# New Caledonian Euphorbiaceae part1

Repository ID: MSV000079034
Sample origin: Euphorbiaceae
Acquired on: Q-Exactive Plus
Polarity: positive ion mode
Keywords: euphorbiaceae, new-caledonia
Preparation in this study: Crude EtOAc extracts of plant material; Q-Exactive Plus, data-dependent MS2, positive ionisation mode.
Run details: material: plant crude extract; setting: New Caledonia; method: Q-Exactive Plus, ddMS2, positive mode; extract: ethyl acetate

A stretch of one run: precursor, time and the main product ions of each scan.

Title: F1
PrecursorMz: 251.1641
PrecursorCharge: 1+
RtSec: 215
mz: [67.0548,69.0340,79.0547,81.0703,93.0702,95.0494,95.0858,107.0856,109.0650,121.0649,121.1012,123.0805,233.1533,251.1641]
h: [24,100,20,50,23,24,42,24,48,57,19,55,37,52]

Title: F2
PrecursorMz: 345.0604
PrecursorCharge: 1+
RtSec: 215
mz: [285.0389,286.0439,301.0339,312.0263,313.0338,314.0381,315.0130,329.0288,330.0365,331.0402,345.0601]
h: [12,3,3,3,100,17,10,5,94,12,73]

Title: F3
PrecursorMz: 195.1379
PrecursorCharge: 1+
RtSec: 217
mz: [67.0548,79.0547,81.0339,81.0703,91.0545,93.0702,95.0858,107.0857,133.1011,135.1167,149.1323,159.1166,177.1271,195.1379]
h: [60,30,19,100,34,67,45,33,43,61,26,29,21,25]

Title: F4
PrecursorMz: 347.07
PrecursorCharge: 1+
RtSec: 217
mz: [109.0650,285.0387,286.0422,287.0458,313.0326,314.0372,315.0405,316.0150,317.0184,330.0347,331.0399,332.0420,333.0454,347.0657]
h: [3,3,13,4,11,100,31,13,3,10,91,30,2,24]

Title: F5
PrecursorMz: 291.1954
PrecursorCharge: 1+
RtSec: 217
mz: [81.0704,93.0702,107.0858,109.0651,119.0857,131.0856,133.1012,135.0804,145.1010,147.0801,149.0959,161.0959,273.1846,291.1949]
h: [85,77,78,63,77,71,100,94,69,61,82,81,99,90]

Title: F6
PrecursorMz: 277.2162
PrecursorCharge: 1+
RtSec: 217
mz: [67.0548,69.0704,79.0547,81.0703,93.0702,95.0859,107.0857,109.0650,109.1013,119.0856,121.1012,133.1010,135.1167,277.2160]
h: [55,34,50,63,100,46,67,46,35,30,48,28,48,61]

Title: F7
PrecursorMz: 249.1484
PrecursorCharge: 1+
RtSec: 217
mz: [57.0342,81.0703,91.0545,93.0702,95.0495,95.0858,105.0700,107.0494,107.0858,109.0649,137.0595,151.0751,203.1432,249.1475]
h: [100,39,32,48,74,46,30,38,44,64,39,48,50,67]

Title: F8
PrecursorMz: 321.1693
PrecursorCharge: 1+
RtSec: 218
mz: [57.0340,67.0547,81.0703,135.0439,149.0591,151.0756,177.0546,205.0857,219.1368,275.1635,276.1679,285.1479,303.1591,321.1674]
h: [20,16,15,28,20,16,22,15,19,100,16,17,98,24]

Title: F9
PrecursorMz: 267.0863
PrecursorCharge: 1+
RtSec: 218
mz: [188.0464,191.0336,205.0492,206.0571,216.0417,219.0286,221.0442,223.0599,237.0390,238.0424,243.0309,245.0467,252.0624,267.0859]
h: [8,6,5,16,7,31,11,14,100,9,5,21,36,94]

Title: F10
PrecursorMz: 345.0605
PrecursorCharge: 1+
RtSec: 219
mz: [285.0391,286.0445,301.0330,312.0247,313.0338,314.0385,315.0128,329.0281,330.0365,331.0397,345.0599]
h: [11,2,3,4,100,17,11,5,92,12,70]

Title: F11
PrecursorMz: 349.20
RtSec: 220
mz: [67.0548,71.0499,81.0704,93.0704,95.0497,95.0857,107.0854,109.1018,119.0860,133.1019,135.1173,145.1014,147.1171,349.1993]
h: [10,7,13,9,8,14,13,8,11,10,7,9,10,100]

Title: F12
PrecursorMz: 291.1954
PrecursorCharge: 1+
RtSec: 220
mz: [81.0703,93.0702,105.0701,107.0858,119.0856,131.0855,133.1012,135.0805,145.1010,147.0802,149.0960,161.0959,245.1898,273.1848]
h: [50,53,55,66,63,50,97,59,51,54,61,93,77,100]

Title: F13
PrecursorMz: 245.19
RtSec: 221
mz: [55.0549,67.0549,81.0703,93.0703,95.0858,97.1015,105.0701,107.0857,119.0857,125.0962,133.1011,147.1167,161.0959,245.1898]
h: [17,16,16,14,15,25,26,15,54,20,45,17,30,100]

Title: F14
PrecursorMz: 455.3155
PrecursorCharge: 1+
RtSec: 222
mz: [81.0704,95.0858,107.0858,109.1013,119.0859,121.1011,123.1168,133.1009,201.1278,217.1221,218.1255,231.1377,232.1413,287.1998]
h: [2,3,2,4,2,3,2,3,2,100,11,25,3,3]

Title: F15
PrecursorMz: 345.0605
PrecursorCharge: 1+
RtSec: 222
mz: [67.0548,79.0547,81.0704,93.0703,95.0859,107.0857,285.0389,313.0337,314.0387,315.0128,329.0280,330.0365,331.0401,345.0601]
h: [4,4,8,4,4,4,11,100,19,15,6,94,11,77]

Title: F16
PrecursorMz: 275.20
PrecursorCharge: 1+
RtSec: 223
mz: [63.8849,81.0703,91.0545,93.0702,95.0859,105.0701,107.0857,119.0856,120.0889,131.0855,133.1011,145.1010,147.1168,275.1998]
h: [29,47,48,36,35,78,37,100,34,42,95,36,65,76]

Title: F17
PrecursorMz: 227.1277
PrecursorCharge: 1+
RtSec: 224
mz: [55.0549,67.0548,79.0546,81.0703,83.0859,93.0703,95.0858,97.1015,107.0857,109.1013,125.0961,135.0804,189.1120,227.1270]
h: [35,42,21,22,29,13,12,99,35,22,100,12,34,75]

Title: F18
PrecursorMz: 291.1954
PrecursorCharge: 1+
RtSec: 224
mz: [81.0703,93.0701,107.0858,109.0650,119.0855,131.0855,133.1010,135.0803,145.1009,147.0802,149.0958,161.0958,273.1845,291.1950]
h: [88,78,68,65,100,71,82,91,68,66,75,81,87,88]

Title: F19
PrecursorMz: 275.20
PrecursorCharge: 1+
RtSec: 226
mz: [67.0548,81.0704,91.0545,93.0702,95.0858,105.0701,107.0857,119.0857,131.0855,133.1011,145.1010,147.1165,159.1164,275.2002]
h: [33,37,50,30,37,83,37,76,36,95,35,80,34,100]

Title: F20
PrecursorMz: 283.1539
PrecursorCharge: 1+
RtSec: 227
mz: [55.0549,67.0548,71.0497,81.0703,83.0860,85.0651,95.0495,95.0859,97.1015,107.0857,113.0599,114.0632,121.1013,125.0961]
h: [4,14,31,5,5,4,34,4,10,6,100,5,4,8]

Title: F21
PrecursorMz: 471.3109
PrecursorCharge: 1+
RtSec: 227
mz: [95.0858,97.1014,107.0856,109.1014,119.0856,121.1012,125.0962,133.1013,135.1168,145.1013,147.1171,159.1170,233.1173,471.3152]
h: [62,45,68,55,68,100,46,74,49,49,44,79,58,57]

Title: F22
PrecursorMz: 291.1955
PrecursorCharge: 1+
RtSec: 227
mz: [67.0548,81.0703,93.0703,107.0857,109.0650,119.0856,131.0855,135.0805,145.1011,147.0802,149.0959,161.0959,273.1843,291.1951]
h: [59,84,70,65,66,76,64,79,71,68,73,59,69,100]

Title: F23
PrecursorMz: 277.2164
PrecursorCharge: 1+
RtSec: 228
mz: [67.0548,69.0705,79.0547,81.0703,93.0702,95.0859,107.0858,109.1012,119.0856,121.1014,133.1013,135.1168,149.1324,277.2157]
h: [39,26,52,52,100,54,76,24,26,72,31,60,41,25]

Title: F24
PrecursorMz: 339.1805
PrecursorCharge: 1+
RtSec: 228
mz: [67.0548,71.0497,81.0704,93.0702,95.0495,95.0857,111.0442,113.0599,121.1013,135.1168,145.1011,153.1273,163.1116,181.1222]
h: [18,29,11,11,33,8,25,100,19,14,12,14,25,19]

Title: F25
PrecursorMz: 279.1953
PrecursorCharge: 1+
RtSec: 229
mz: [67.0548,81.0704,83.0496,95.0859,105.0702,107.0859,109.0650,109.1014,119.0857,123.0805,133.1012,137.0960,149.0232,279.1952]
h: [21,40,21,37,21,27,49,34,27,100,26,24,35,27]

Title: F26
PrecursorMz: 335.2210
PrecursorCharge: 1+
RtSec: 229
mz: [81.0701,95.0494,95.0859,107.0856,109.0648,109.1012,119.0856,121.1010,133.1008,135.0804,147.0805,149.0961,159.1167,335.2192]
h: [10,10,13,14,13,11,10,12,10,9,10,9,9,100]

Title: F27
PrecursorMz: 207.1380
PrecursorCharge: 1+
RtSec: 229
mz: [55.0549,79.0547,91.0546,93.0702,95.0495,105.0701,107.0857,115.9642,119.0857,147.0805,147.1166,161.1323,179.1425,207.1378]
h: [31,66,33,100,57,34,57,36,27,34,57,34,31,32]

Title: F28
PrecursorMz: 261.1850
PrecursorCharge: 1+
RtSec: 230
mz: [69.0705,81.0703,91.0545,93.0702,95.0858,105.0701,107.0859,119.0856,121.1012,133.1012,145.1010,147.1168,159.1168,261.1847]
h: [26,42,30,32,31,92,35,82,28,100,36,63,29,72]

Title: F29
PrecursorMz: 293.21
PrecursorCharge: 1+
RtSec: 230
mz: [55.0549,67.0548,69.0704,81.0703,93.0703,95.0495,95.0859,107.0858,109.1014,119.0856,149.0962,151.1115,163.1117,293.2108]
h: [52,64,49,92,52,100,81,56,47,60,47,46,47,65]

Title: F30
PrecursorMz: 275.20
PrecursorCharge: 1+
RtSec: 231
mz: [67.0548,79.0547,81.0702,91.0546,93.0702,95.0859,105.0701,107.0856,119.0856,131.0855,133.1011,145.1010,147.1167,275.1998]
h: [37,31,43,52,43,36,78,38,88,43,100,40,76,89]

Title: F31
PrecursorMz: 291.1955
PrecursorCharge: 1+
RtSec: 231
mz: [81.0704,93.0702,105.0702,107.0858,119.0858,131.0855,133.1011,135.0804,145.1011,147.0803,149.0961,161.0960,245.1898,273.1849]
h: [68,48,53,56,70,54,100,73,51,61,63,74,65,88]

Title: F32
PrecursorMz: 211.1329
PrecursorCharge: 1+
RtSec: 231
mz: [55.0549,67.0548,79.0547,81.0340,81.0704,83.0496,83.0860,91.0546,93.0702,95.0495,105.0701,119.0856,147.1167,157.1010]
h: [27,24,23,100,34,42,36,26,18,37,20,24,20,19]

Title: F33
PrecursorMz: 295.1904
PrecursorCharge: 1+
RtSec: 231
mz: [67.0549,69.0705,79.0547,81.0704,93.0703,95.0495,95.0859,97.0652,105.0701,107.0859,111.0807,121.1013,133.1013,221.1532]
h: [64,48,49,100,86,84,80,48,51,64,49,47,48,58]

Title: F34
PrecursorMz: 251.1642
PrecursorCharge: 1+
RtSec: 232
mz: [67.0548,69.0340,81.0703,93.0703,95.0495,95.0859,107.0857,109.0649,109.1013,121.0648,123.0805,131.0854,233.1534,251.1639]
h: [24,40,47,31,31,46,23,85,26,42,40,21,27,100]

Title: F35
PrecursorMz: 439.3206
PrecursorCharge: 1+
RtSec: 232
mz: [95.0858,107.0857,119.0855,121.1011,133.1010,145.1009,159.1166,173.1321,175.1478,177.1634,187.1478,189.1634,201.1634,215.1429]
h: [31,26,32,32,37,35,36,32,31,32,52,100,50,26]

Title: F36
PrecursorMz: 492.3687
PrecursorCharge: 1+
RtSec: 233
mz: [119.0857,121.1013,175.1478,177.1635,187.1479,189.1635,201.1273,201.1637,205.1585,207.1741,215.1427,233.1535,421.3100,439.3203]
h: [33,29,32,50,55,99,34,38,100,35,56,31,34,45]

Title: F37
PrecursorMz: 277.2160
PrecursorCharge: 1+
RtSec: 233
mz: [67.0548,69.0704,79.0547,81.0703,93.0702,95.0858,107.0857,109.1013,111.0806,121.1012,133.1011,135.1167,149.1323,277.2158]
h: [48,32,45,62,100,60,76,34,35,83,34,75,36,33]

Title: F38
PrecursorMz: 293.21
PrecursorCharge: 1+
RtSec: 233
mz: [67.0548,69.0705,71.0861,79.0547,81.0704,93.0703,95.0495,95.0858,107.0858,109.1013,119.0856,133.1012,151.1116,293.2103]
h: [28,21,26,20,32,27,37,45,24,21,23,21,100,65]

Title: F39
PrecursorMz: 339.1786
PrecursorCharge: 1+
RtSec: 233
mz: [63.9212,67.0547,69.0704,79.0547,81.0703,83.0496,91.0547,93.0701,97.0651,107.0857,109.1014,133.1011,151.1114,339.1772]
h: [31,29,32,62,72,48,26,23,100,32,34,69,33,50]

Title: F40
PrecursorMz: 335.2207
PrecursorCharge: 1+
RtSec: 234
mz: [81.0703,93.0703,95.0858,99.0443,107.0855,109.1013,113.0598,119.0856,121.1014,133.1012,135.1169,161.1325,163.1113,335.2194]
h: [33,28,30,31,30,31,29,49,58,27,28,69,41,100]

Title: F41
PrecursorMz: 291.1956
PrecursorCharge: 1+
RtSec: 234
mz: [79.0548,81.0703,93.0702,95.0858,107.0858,119.0857,133.1012,135.0803,147.0803,149.0959,161.0960,245.1894,273.1845,291.1951]
h: [62,72,70,74,71,89,100,86,79,87,86,59,90,79]

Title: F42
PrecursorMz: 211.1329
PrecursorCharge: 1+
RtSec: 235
mz: [55.0549,67.0548,79.0547,81.0340,81.0703,83.0496,83.0860,91.0546,93.0703,95.0495,95.0859,105.0701,119.0856,157.1009]
h: [24,25,23,100,37,45,37,26,19,34,23,21,25,19]

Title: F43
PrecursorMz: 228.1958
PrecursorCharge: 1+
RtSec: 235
mz: [55.0549,67.0548,69.0705,81.0704,83.0860,93.0703,95.0859,97.1014,109.1014,119.0855,123.1168,133.1012,175.1480,212.0654]
h: [20,42,22,39,47,13,100,23,79,12,8,16,18,13]

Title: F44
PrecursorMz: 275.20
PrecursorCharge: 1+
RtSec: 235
mz: [67.0549,79.0547,81.0704,91.0546,93.0703,95.0859,105.0702,107.0859,119.0857,131.0855,133.1012,145.1012,147.1168,275.2003]
h: [37,29,50,59,42,44,78,35,90,37,91,41,73,100]

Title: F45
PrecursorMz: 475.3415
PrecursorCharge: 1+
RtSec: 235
mz: [95.0495,95.0859,97.0650,99.0443,107.0857,109.1014,115.0755,119.0856,121.1012,133.1012,159.1167,173.1325,205.1585,219.1379]
h: [56,59,46,100,59,56,50,40,54,45,50,42,42,47]

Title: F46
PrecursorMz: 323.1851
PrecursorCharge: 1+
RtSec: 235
mz: [67.0548,79.0549,81.0703,83.0495,93.0702,95.0860,97.0650,107.0857,109.0650,109.1014,133.1011,139.0752,153.0539,153.0909]
h: [46,33,45,66,100,35,31,33,49,35,34,36,35,50]

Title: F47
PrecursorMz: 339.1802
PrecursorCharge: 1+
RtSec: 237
mz: [55.0549,63.9282,67.0548,79.0547,81.0703,83.0496,91.0545,97.0651,107.0493,107.0856,109.1013,115.0754,133.1011,151.1114]
h: [13,6,7,11,16,100,6,21,8,7,8,5,13,6]

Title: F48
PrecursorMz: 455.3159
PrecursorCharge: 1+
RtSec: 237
mz: [95.0859,107.0856,109.1015,119.0857,121.1012,133.1010,159.1168,201.1273,215.1431,217.1222,219.1378,231.1377,233.1533,285.1844]
h: [20,20,20,19,21,21,18,26,17,100,19,73,18,30]

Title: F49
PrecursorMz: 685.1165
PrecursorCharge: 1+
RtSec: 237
mz: [260.0287,401.0235,417.0607,433.0507,447.0694,449.0509,609.0538,621.0640,624.0511,627.0695,639.0738,640.0806,655.0706,685.1143]
h: [11,12,29,7,18,12,8,21,17,9,100,20,23,13]

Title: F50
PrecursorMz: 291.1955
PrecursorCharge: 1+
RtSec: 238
mz: [81.0704,93.0703,95.0858,105.0700,107.0858,119.0858,121.0648,133.1012,135.0804,147.0802,149.0960,161.0960,273.1848,291.1953]
h: [96,84,61,61,79,82,61,87,90,61,85,68,100,88]

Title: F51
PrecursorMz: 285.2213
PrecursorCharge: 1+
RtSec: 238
mz: [95.0859,109.1014,131.0855,133.1011,143.0854,145.1011,157.1010,159.1168,171.1167,173.1323,227.1793,239.1792,267.2105,285.2210]
h: [30,37,49,20,29,21,25,20,22,20,35,19,52,100]

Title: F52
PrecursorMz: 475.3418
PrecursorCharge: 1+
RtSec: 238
mz: [69.0705,95.0495,95.0859,97.0652,99.0444,107.0857,109.1015,115.0756,119.0857,121.1012,133.1012,159.1168,205.1586,219.1380]
h: [39,42,46,40,100,40,46,50,35,50,42,55,33,35]

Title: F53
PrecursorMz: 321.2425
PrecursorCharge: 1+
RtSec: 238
mz: [83.0859,95.0858,109.1014,119.0857,121.1014,127.1119,131.0856,133.1013,135.1168,145.1010,159.1167,173.1324,267.2107,285.2211]
h: [37,40,73,32,28,41,41,31,41,32,44,65,58,100]

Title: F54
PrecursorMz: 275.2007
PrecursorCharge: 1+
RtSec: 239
mz: [67.0548,81.0703,91.0546,93.0702,95.0858,105.0701,107.0858,119.0857,121.1012,131.0856,133.1011,145.1011,147.1168,275.2002]
h: [35,57,60,36,40,72,35,83,31,36,96,37,61,100]

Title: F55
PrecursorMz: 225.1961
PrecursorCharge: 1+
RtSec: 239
mz: [55.0547,61.0402,81.0704,83.0859,93.0702,100.1123,101.1156,143.1178,169.1012,183.1167,225.1958]
h: [3,11,2,13,2,83,4,18,3,2,100]

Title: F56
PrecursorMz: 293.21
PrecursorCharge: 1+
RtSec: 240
mz: [55.0549,67.0548,81.0703,93.0702,95.0494,95.0858,105.0701,107.0858,109.0649,119.0856,123.0804,133.1010,151.1115,293.2102]
h: [44,57,84,60,66,81,46,52,66,48,45,51,58,100]

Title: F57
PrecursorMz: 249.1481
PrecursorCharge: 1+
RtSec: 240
mz: [67.0548,79.0547,81.0703,91.0546,93.0702,95.0859,105.0700,107.0493,107.0858,109.1014,119.0855,121.1012,133.1011,217.1196]
h: [73,37,100,34,46,74,36,30,34,28,51,33,36,57]

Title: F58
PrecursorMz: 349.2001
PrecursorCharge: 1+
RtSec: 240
mz: [93.0703,95.0859,107.0857,109.1012,113.0962,121.1012,125.0598,133.1010,147.1167,149.0961,151.0752,189.1274,219.1376,349.1990]
h: [39,61,50,50,38,97,62,48,45,54,88,34,43,100]

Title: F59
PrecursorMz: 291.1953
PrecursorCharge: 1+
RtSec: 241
mz: [67.0548,79.0547,81.0704,91.0546,93.0703,107.0858,109.0650,119.0857,131.0855,135.0804,145.1010,147.0804,273.1850,291.1948]
h: [42,52,68,38,45,47,50,76,51,100,60,58,42,38]

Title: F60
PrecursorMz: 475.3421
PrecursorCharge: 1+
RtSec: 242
mz: [107.0857,109.1014,135.0804,173.1324,175.1116,177.1272,189.1273,189.1636,201.1272,203.1429,215.1429,219.1376,233.1533,439.3207]
h: [9,12,17,19,12,34,11,15,87,19,56,100,14,10]

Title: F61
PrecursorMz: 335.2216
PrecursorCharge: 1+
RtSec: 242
mz: [81.0704,93.0702,95.0860,99.0442,107.0858,109.0650,109.1015,119.0853,121.1012,123.0807,133.1010,135.0803,153.0909,335.2205]
h: [44,32,42,36,56,31,36,33,40,29,29,100,58,38]

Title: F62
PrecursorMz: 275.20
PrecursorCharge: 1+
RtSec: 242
mz: [81.0703,91.0546,93.0702,95.0859,105.0701,107.0857,119.0856,131.0856,133.1011,145.1011,147.1167,159.1167,179.1066,275.2003]
h: [26,30,25,28,55,27,51,23,69,27,80,21,26,100]

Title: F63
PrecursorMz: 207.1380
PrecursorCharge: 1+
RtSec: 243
mz: [67.0548,79.0547,81.0703,91.0546,93.0702,105.0701,107.0858,115.9642,119.0856,147.1167,161.0960,171.1165,189.1272,207.1376]
h: [17,30,17,24,100,19,12,11,12,67,16,19,11,14]

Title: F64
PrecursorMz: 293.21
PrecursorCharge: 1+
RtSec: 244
mz: [67.0547,81.0704,93.0702,95.0495,95.0858,105.0701,107.0858,109.1014,119.0856,133.1013,137.0961,149.0960,151.1116,275.2000]
h: [53,67,65,72,100,45,69,46,51,61,46,66,83,82]

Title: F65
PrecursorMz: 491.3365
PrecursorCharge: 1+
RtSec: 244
mz: [63.8987,81.0704,95.0858,99.0807,109.1014,113.0962,121.1013,133.1010,137.0596,141.0909,217.1224,375.2520,437.3050,455.3148]
h: [13,19,100,12,12,73,15,17,16,48,18,13,21,22]

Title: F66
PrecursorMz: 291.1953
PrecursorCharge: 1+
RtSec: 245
mz: [57.0341,67.0548,81.0703,93.0702,105.0701,107.0856,109.0649,119.0855,131.0854,135.0803,145.1010,147.0802,149.0960,291.1946]
h: [98,63,73,66,50,54,60,71,59,100,68,53,47,66]

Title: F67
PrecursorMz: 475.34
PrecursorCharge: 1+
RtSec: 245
mz: [95.0859,107.0856,109.1014,121.1013,133.1010,135.0805,147.1165,159.1165,173.1321,177.1273,187.1477,201.1271,215.1429,219.1376]
h: [86,51,57,51,54,37,48,50,42,55,38,68,55,100]

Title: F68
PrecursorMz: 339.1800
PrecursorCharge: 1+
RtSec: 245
mz: [69.0704,79.0546,81.0703,83.0496,91.0545,93.0700,97.0651,105.0701,107.0857,109.1013,115.0753,125.0597,133.1012,151.1116]
h: [20,42,58,27,17,14,100,15,21,33,21,15,53,26]

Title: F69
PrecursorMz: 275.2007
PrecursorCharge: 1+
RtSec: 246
mz: [67.0548,81.0703,91.0546,93.0703,95.0858,105.0702,107.0858,119.0857,133.1012,145.1012,147.1167,159.1167,161.1323,275.2003]
h: [18,23,29,19,21,47,16,54,60,19,66,17,32,100]

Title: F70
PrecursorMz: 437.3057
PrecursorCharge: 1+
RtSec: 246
mz: [95.0858,107.0859,109.1013,119.0856,121.1013,133.1011,159.1168,175.1116,189.1273,189.1637,199.1117,205.1222,217.1222,231.1376]
h: [25,27,27,30,37,40,21,29,43,47,45,26,100,40]

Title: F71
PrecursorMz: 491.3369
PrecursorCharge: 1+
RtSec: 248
mz: [81.0703,95.0859,107.0857,109.1012,113.0963,119.0858,121.1013,123.0803,133.1013,141.0910,217.1221,437.3047,455.3168,473.3288]
h: [24,100,17,20,59,17,16,15,20,47,16,23,15,19]

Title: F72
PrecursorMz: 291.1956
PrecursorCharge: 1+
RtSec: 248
mz: [67.0548,79.0547,81.0703,93.0704,95.0858,105.0701,107.0857,119.0857,131.0855,135.0804,145.1011,147.0803,273.1848,291.1950]
h: [49,48,74,47,46,42,55,68,41,44,51,51,50,100]

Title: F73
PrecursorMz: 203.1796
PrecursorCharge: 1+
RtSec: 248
mz: [81.0703,93.0702,95.0859,105.0701,107.0857,109.1014,119.0856,121.1013,123.1169,133.1012,147.1167,161.1324,175.1479,203.1793]
h: [22,12,54,19,27,33,19,17,8,24,45,18,9,100]

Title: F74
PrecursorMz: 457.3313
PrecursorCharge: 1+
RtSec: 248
mz: [95.0858,107.0858,109.1013,111.0805,119.0855,121.1014,133.1009,137.0962,159.1169,173.1324,189.1272,201.1274,215.1431,219.1380]
h: [31,24,26,27,27,34,26,28,27,26,32,100,45,58]

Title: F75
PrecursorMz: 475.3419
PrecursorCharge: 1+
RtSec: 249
mz: [95.0859,109.1013,119.0855,121.1014,133.1012,159.1166,173.1321,177.1272,189.1273,201.1272,203.1427,215.1428,219.1377,237.1474]
h: [17,15,15,18,15,15,12,23,15,100,14,37,49,12]

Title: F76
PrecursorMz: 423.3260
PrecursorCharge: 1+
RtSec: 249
mz: [95.0858,107.0856,109.1013,119.0857,121.1011,133.1007,159.1167,175.1478,177.1633,185.1323,187.1480,199.1478,205.1586,217.1584]
h: [61,64,51,56,78,60,56,56,61,62,92,80,89,100]

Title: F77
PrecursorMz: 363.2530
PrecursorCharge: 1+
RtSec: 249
mz: [67.0548,81.0702,93.0702,95.0859,107.0857,109.1014,111.0805,119.0855,121.1011,133.1010,135.0803,139.0752,147.1165,201.1638]
h: [50,91,75,79,80,57,94,92,46,52,56,100,54,52]

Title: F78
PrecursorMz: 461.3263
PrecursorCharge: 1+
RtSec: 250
mz: [95.0858,109.1015,119.0857,121.1014,133.1013,159.1167,173.1321,189.1635,205.1223,207.1381,219.1380,407.2937,425.3053,443.3156]
h: [16,18,17,18,16,21,17,15,100,27,38,20,23,37]

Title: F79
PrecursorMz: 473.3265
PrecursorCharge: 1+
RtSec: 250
mz: [95.0858,107.0858,109.1015,119.0855,121.1013,133.1012,135.1170,147.1167,159.1169,175.1120,189.1275,217.1225,395.2958,413.3052]
h: [48,43,39,38,40,47,30,29,44,34,31,53,28,100]

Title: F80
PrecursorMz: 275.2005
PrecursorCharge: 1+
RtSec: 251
mz: [67.0549,81.0704,91.0546,93.0703,95.0859,105.0702,107.0857,119.0856,131.0855,133.1011,145.1010,147.1167,159.1165,275.2003]
h: [25,32,31,26,31,65,30,63,25,75,28,81,26,100]

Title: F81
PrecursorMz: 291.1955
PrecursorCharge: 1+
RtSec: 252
mz: [57.0342,67.0548,81.0704,93.0703,95.0859,105.0701,107.0858,109.0651,119.0857,131.0855,135.0804,145.1010,149.0959,291.1952]
h: [27,31,50,38,31,28,38,56,34,27,100,32,30,58]

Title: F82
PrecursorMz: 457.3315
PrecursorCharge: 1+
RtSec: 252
mz: [83.0496,95.0859,107.0858,109.1014,119.0857,121.1012,133.1011,149.0959,173.1324,187.1479,201.1274,217.1222,219.1375,415.2825]
h: [58,59,49,57,49,52,58,38,50,44,100,40,92,38]

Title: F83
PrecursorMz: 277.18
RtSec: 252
mz: [67.0548,69.0705,79.0548,81.0704,93.0703,95.0859,107.0858,109.0650,111.0443,119.0857,121.1013,135.1169,137.0597,147.1169]
h: [13,9,12,23,22,15,18,9,11,10,18,16,100,10]

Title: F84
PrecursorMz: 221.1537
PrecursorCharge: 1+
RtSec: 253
mz: [79.0546,81.0703,91.0546,93.0702,95.0495,95.0859,105.0701,107.0858,119.0856,121.1013,133.1012,161.1323,175.1476,221.1534]
h: [41,57,27,100,65,50,39,94,52,27,27,54,27,91]

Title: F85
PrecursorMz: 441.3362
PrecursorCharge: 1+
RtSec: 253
mz: [95.0858,107.0857,109.1013,119.0855,121.1011,133.1010,135.1167,159.1168,173.1323,185.1325,187.1478,203.1429,205.1587,217.1584]
h: [56,47,46,43,50,44,36,35,37,36,41,100,43,38]

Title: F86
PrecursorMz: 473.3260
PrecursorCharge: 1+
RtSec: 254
mz: [95.0859,107.0858,109.1015,119.0857,121.1012,133.1010,135.1168,139.1117,145.1011,159.1167,173.1321,189.1272,217.1225,231.1378]
h: [94,78,100,75,93,93,61,54,53,61,53,68,76,55]

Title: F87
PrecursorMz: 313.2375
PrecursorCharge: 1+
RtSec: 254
mz: [55.0549,67.0548,69.0705,81.0703,83.0860,85.1015,93.0702,95.0859,97.1015,107.0858,109.1014,121.1014,125.0961,137.0960]
h: [48,50,60,69,88,39,68,65,100,47,39,76,69,42]

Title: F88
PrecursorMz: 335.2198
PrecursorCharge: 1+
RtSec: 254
mz: [67.0546,69.0703,79.0548,81.0703,91.0548,93.0701,95.0498,95.0859,105.0703,107.0857,119.0856,125.0960,193.1221,335.2189]
h: [9,7,4,8,4,11,4,9,4,8,7,7,10,100]

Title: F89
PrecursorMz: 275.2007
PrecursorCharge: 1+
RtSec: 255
mz: [67.0548,81.0704,91.0546,93.0703,95.0859,105.0701,107.0858,119.0857,131.0854,133.1012,145.1010,147.1168,161.1325,275.2004]
h: [22,34,38,33,32,65,24,65,26,81,31,68,21,100]

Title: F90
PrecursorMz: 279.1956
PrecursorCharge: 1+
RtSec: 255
mz: [67.0548,71.0861,81.0704,93.0703,95.0495,95.0859,99.0807,107.0858,109.1015,135.0806,149.0233,151.1117,163.1116,167.1067]
h: [47,34,64,33,67,61,27,33,35,27,33,100,41,29]

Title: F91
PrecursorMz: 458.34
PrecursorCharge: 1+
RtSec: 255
mz: [95.0859,109.1014,121.1014,133.1012,135.1169,187.1118,189.1639,199.1118,201.1274,202.1307,203.1439,215.1430,216.1463,219.1383]
h: [5,5,5,4,4,5,4,7,100,22,7,33,8,4]
